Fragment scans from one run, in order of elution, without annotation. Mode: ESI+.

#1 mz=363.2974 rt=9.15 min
123.080: 1.00; 179.145: 0.49; 307.231: 0.37; 111.080: 0.35; 233.112: 0.32; 310.272: 0.31; 250.061: 0.30; 125.109: 0.29; 291.123: 0.29; 305.223: 0.28; 146.980: 0.27; 270.109: 0.27; 93.090: 0.27; 346.287: 0.27

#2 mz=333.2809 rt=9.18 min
331.212: 1.00; 199.135: 0.76; 224.126: 0.45; 209.153: 0.43; 145.099: 0.38; 233.130: 0.38; 102.868: 0.35; 271.094: 0.34; 229.123: 0.32; 331.160: 0.32; 240.891: 0.29; 175.113: 0.27; 266.900: 0.26; 171.114: 0.25

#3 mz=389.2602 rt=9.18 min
149.022: 1.00; 185.128: 0.31; 221.110: 0.30; 313.115: 0.29; 373.228: 0.25; 387.454: 0.25; 277.151: 0.24; 189.109: 0.24; 333.235: 0.24; 164.111: 0.23; 179.144: 0.23; 275.117: 0.23; 387.227: 0.23; 124.093: 0.23

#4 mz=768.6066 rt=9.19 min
184.074: 1.00; 226.951: 0.17; 185.074: 0.10; 295.148: 0.07; 259.183: 0.05; 454.558: 0.05; 113.063: 0.04; 471.357: 0.04; 529.035: 0.04; 498.351: 0.04; 415.350: 0.04; 447.145: 0.04; 765.540: 0.04; 273.170: 0.04

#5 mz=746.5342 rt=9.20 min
709.383: 1.00; 710.384: 0.34; 277.177: 0.14; 359.256: 0.11; 743.585: 0.08; 277.149: 0.07; 743.463: 0.07; 573.947: 0.07; 603.519: 0.07; 295.230: 0.07; 744.450: 0.06; 115.074: 0.06; 744.898: 0.06; 711.379: 0.06

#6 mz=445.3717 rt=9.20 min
443.343: 1.00; 443.299: 0.92; 359.297: 0.87; 158.966: 0.84; 334.180: 0.79; 411.286: 0.77; 191.065: 0.74; 202.107: 0.74; 163.143: 0.72; 166.917: 0.72; 207.100: 0.72; 331.181: 0.70; 323.150: 0.69; 335.225: 0.69

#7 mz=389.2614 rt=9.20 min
149.025: 1.00; 179.144: 0.49; 303.227: 0.39; 278.246: 0.36; 149.047: 0.34; 347.147: 0.34; 319.234: 0.30; 219.101: 0.29; 277.138: 0.28; 173.041: 0.25; 195.999: 0.25; 331.185: 0.25; 193.010: 0.25; 375.262: 0.25

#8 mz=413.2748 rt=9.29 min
109.101: 1.00; 123.116: 0.53; 301.145: 0.50; 189.018: 0.47; 147.120: 0.31; 165.094: 0.30; 411.442: 0.30; 100.078: 0.29; 113.061: 0.29; 68.958: 0.27; 244.139: 0.27; 95.084: 0.26; 112.915: 0.26; 121.062: 0.26

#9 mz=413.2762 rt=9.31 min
109.102: 1.00; 301.141: 0.38; 185.110: 0.24; 181.081: 0.24; 205.080: 0.24; 95.088: 0.23; 123.118: 0.23; 183.103: 0.22; 189.023: 0.22; 261.070: 0.22; 151.054: 0.22; 351.223: 0.22; 198.115: 0.21; 125.136: 0.21

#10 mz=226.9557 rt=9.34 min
172.989: 1.00; 158.968: 0.73; 189.216: 0.73; 97.068: 0.62; 184.104: 0.62; 198.168: 0.62; 144.077: 0.61; 198.148: 0.55; 61.073: 0.51; 191.107: 0.49; 225.140: 0.49; 105.033: 0.41; 209.093: 0.28; 197.004: 0.21

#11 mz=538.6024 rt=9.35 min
536.579: 1.00; 358.335: 0.60; 349.327: 0.34; 520.589: 0.32; 264.205: 0.28; 501.372: 0.26; 132.987: 0.26; 201.098: 0.26; 389.258: 0.25; 191.112: 0.24; 113.112: 0.22; 137.133: 0.22; 207.080: 0.22; 214.119: 0.22

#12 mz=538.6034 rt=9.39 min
536.575: 1.00; 286.309: 0.20; 521.564: 0.19; 520.574: 0.18; 495.258: 0.17; 535.331: 0.15; 255.294: 0.15; 200.878: 0.14; 199.164: 0.14; 264.102: 0.13; 536.332: 0.13; 443.404: 0.13; 137.132: 0.12; 205.123: 0.12

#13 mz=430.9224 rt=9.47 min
226.951: 1.00; 158.964: 0.76; 429.314: 0.72; 429.374: 0.34; 123.116: 0.24; 95.092: 0.23; 163.108: 0.23; 275.203: 0.23; 266.124: 0.22; 429.321: 0.22; 181.145: 0.21; 197.010: 0.21; 360.320: 0.21; 160.967: 0.20

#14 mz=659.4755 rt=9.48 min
657.495: 1.00; 527.419: 0.95; 274.148: 0.87; 657.386: 0.81; 293.168: 0.69; 503.367: 0.59; 657.553: 0.59; 258.238: 0.57; 172.110: 0.56; 323.151: 0.56; 335.207: 0.56; 602.528: 0.56; 222.120: 0.54; 600.434: 0.54

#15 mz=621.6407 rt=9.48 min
338.342: 1.00; 286.312: 0.52; 339.343: 0.37; 619.394: 0.29; 135.077: 0.27; 283.121: 0.26; 137.135: 0.26; 319.191: 0.25; 325.162: 0.25; 335.207: 0.25; 546.449: 0.25; 139.114: 0.24; 284.291: 0.23; 570.549: 0.23

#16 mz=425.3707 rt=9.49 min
125.134: 1.00; 121.079: 0.95; 217.196: 0.84; 365.159: 0.82; 190.055: 0.80; 195.095: 0.80; 221.118: 0.80; 286.197: 0.79; 326.997: 0.79; 377.223: 0.79; 396.470: 0.79; 123.116: 0.77; 253.102: 0.75; 377.301: 0.75

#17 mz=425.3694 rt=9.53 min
423.196: 1.00; 138.099: 0.85; 139.111: 0.61; 361.177: 0.61; 135.121: 0.60; 175.126: 0.57; 123.113: 0.55; 235.204: 0.53; 282.318: 0.53; 301.124: 0.53; 102.091: 0.50; 147.135: 0.49; 145.099: 0.48; 165.076: 0.47

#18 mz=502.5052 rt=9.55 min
499.418: 1.00; 500.520: 0.85; 457.286: 0.56; 158.963: 0.52; 139.113: 0.50; 403.213: 0.50; 128.951: 0.47; 354.236: 0.47; 311.311: 0.45; 109.101: 0.44; 229.072: 0.44; 445.779: 0.44; 277.150: 0.43; 319.230: 0.42

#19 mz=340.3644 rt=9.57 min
149.130: 1.00; 273.081: 0.79; 97.064: 0.77; 262.222: 0.76; 123.115: 0.70; 129.085: 0.70; 111.078: 0.68; 228.227: 0.67; 162.953: 0.64; 130.125: 0.62; 152.140: 0.62; 177.125: 0.62; 131.121: 0.61; 107.085: 0.59

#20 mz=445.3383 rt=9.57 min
443.344: 1.00; 413.306: 0.96; 443.243: 0.96; 135.006: 0.87; 133.978: 0.84; 203.189: 0.84; 443.323: 0.79; 326.245: 0.78; 158.966: 0.76; 235.130: 0.75; 107.966: 0.68; 223.099: 0.68; 357.246: 0.68; 403.283: 0.68

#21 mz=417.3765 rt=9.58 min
415.318: 1.00; 245.138: 0.89; 357.295: 0.82; 150.026: 0.80; 171.062: 0.80; 263.125: 0.79; 367.682: 0.79; 415.185: 0.79; 95.086: 0.77; 127.037: 0.77; 313.174: 0.75; 147.113: 0.73; 301.186: 0.73; 271.163: 0.71

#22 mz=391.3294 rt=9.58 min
389.249: 1.00; 179.145: 0.49; 123.080: 0.29; 335.258: 0.23; 303.233: 0.22; 261.145: 0.21; 389.319: 0.15; 277.144: 0.14; 161.136: 0.14; 345.998: 0.14; 289.252: 0.13; 137.130: 0.13; 124.093: 0.12; 237.124: 0.12

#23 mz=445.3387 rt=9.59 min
443.347: 1.00; 413.309: 0.99; 443.300: 0.58; 414.311: 0.53; 377.192: 0.44; 273.163: 0.41; 302.832: 0.41; 399.223: 0.39; 415.318: 0.38; 153.128: 0.37; 249.115: 0.37; 265.121: 0.37; 331.214: 0.37; 360.304: 0.36

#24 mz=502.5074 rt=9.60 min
500.520: 1.00; 158.963: 0.68; 499.318: 0.67; 431.345: 0.63; 237.119: 0.60; 193.082: 0.58; 324.323: 0.57; 133.093: 0.55; 167.064: 0.54; 301.144: 0.53; 299.141: 0.51; 371.232: 0.50; 134.061: 0.48; 174.989: 0.48

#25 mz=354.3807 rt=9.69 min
284.293: 1.00; 190.812: 0.34; 277.154: 0.32; 301.123: 0.29; 334.362: 0.28; 125.093: 0.28; 228.229: 0.27; 285.298: 0.27; 352.356: 0.27; 88.076: 0.26; 111.080: 0.23; 285.177: 0.23; 117.104: 0.22; 124.109: 0.22

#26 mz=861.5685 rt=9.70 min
466.535: 1.00; 510.563: 0.92; 471.237: 0.62; 388.849: 0.46; 467.527: 0.45; 528.293: 0.41; 858.541: 0.40; 482.527: 0.35; 226.947: 0.34; 389.226: 0.31; 452.768: 0.30; 123.038: 0.27; 392.228: 0.27; 511.558: 0.27

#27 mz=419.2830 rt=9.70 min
417.252: 1.00; 139.111: 0.85; 305.108: 0.81; 191.072: 0.77; 135.042: 0.76; 291.160: 0.76; 280.161: 0.74; 281.051: 0.73; 327.299: 0.71; 307.124: 0.69; 373.301: 0.69; 361.224: 0.68; 114.948: 0.66; 134.096: 0.66

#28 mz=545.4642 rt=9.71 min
543.434: 1.00; 483.448: 0.51; 458.441: 0.49; 457.422: 0.44; 527.432: 0.37; 392.004: 0.37; 117.105: 0.35; 528.441: 0.35; 249.181: 0.33; 417.367: 0.29; 484.458: 0.28; 258.193: 0.28; 265.105: 0.27; 352.078: 0.27

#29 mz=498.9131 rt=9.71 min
226.949: 1.00; 497.398: 0.55; 496.328: 0.33; 158.963: 0.31; 495.575: 0.23; 497.238: 0.18; 199.133: 0.17; 109.102: 0.16; 161.015: 0.15; 225.117: 0.15; 441.349: 0.15; 280.335: 0.14; 291.222: 0.14; 497.339: 0.14

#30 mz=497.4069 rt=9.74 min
494.559: 1.00; 226.950: 0.97; 495.561: 0.74; 158.963: 0.59; 495.277: 0.43; 119.090: 0.36; 270.286: 0.33; 207.072: 0.33; 112.968: 0.32; 227.002: 0.32; 253.251: 0.31; 271.052: 0.31; 164.116: 0.31; 250.966: 0.31

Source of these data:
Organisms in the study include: Acropora, Porites
MS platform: maXis
Preparation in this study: Tissue discs extracted in 70% methanol/30% water; Bruker maXis qTOF, water-acetonitrile gradient with 0.1% formic acid, 0.5 ml/min, positive mode data-dependent MS/MS.
Extract: 70% methanol
Method: maXis qTOF positive mode
Setting: Vostok island
Transect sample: E
Material: coral or algae tissue disc
Dataset: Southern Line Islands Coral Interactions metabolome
